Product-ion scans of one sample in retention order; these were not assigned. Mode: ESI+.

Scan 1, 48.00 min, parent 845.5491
strong (>30%): 660.489 758.652
medium (5-30%): 208.027 283.156 373.697 461.237 505.379 548.202 585.614 638.781 659.659 747.625 802.898 827.789

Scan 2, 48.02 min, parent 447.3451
strong (>30%): 141.020 289.105
medium (5-30%): 99.077 149.013 208.093 307.106 364.206 430.369
weak (<5%): 170.034 240.247 306.231 431.362

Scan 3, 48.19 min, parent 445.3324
strong (>30%): 362.239 428.315
medium (5-30%): 170.026 206.029 306.281
weak (<5%): 240.273 242.284 427.283 429.163

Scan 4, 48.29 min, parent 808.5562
strong (>30%): 184.021 623.527
medium (5-30%): 417.382 421.286 503.548 601.694 667.536 710.576 721.616 790.628 791.779
weak (<5%): 413.196 621.666 765.347

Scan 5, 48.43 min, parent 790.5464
strong (>30%): 183.998 649.570 710.614 772.630
medium (5-30%): 399.295 401.321 461.461 548.581 692.443 758.713
weak (<5%): 400.286 693.501 730.650 773.632

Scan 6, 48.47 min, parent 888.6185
strong (>30%): 703.632
medium (5-30%): 628.464 702.270 705.615 741.653 750.686 767.901 790.642 803.567 828.797 829.630 830.571 870.696 871.666

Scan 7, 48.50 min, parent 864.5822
strong (>30%): 184.065 258.057 607.555 763.541 784.515 864.583
medium (5-30%): 324.236 480.411 681.366 777.679 801.717 806.564 808.648 846.791

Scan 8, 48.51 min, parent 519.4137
strong (>30%): 252.288 253.215 474.318 501.426
medium (5-30%): 255.106 371.307 409.198 431.157 445.192 456.433 459.333 477.380 483.323 510.799

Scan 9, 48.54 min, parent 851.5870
strong (>30%): 607.551
medium (5-30%): 324.335 385.341 566.269 696.503 732.615 806.524 833.673
weak (<5%): 496.244 666.607 753.634 772.649

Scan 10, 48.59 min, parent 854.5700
strong (>30%): 183.994 767.486 795.552
medium (5-30%): 578.500 671.443 732.743 734.604 794.627 796.202 836.726 837.523
weak (<5%): 610.289 724.618 735.880

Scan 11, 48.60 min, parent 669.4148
strong (>30%): 249.196 255.111 331.113 414.109 437.230 489.316 537.244 628.277 632.797 651.489 652.419
medium (5-30%): 365.155 368.233 559.335

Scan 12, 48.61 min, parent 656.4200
strong (>30%): 499.238 555.301
medium (5-30%): 611.364
weak (<5%): 443.176

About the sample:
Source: Mus musculus
Instrument: LTQ Orbitrap Velos
Sample: method: LC-MS/MS lipidomics, positive mode, C18 150 mm; material: brain cortex; treatment: wild-type West Nile virus; extract: MPLEx chloroform/methanol, lipid phase; time: 4 days; strain: C57BL/6J
Project: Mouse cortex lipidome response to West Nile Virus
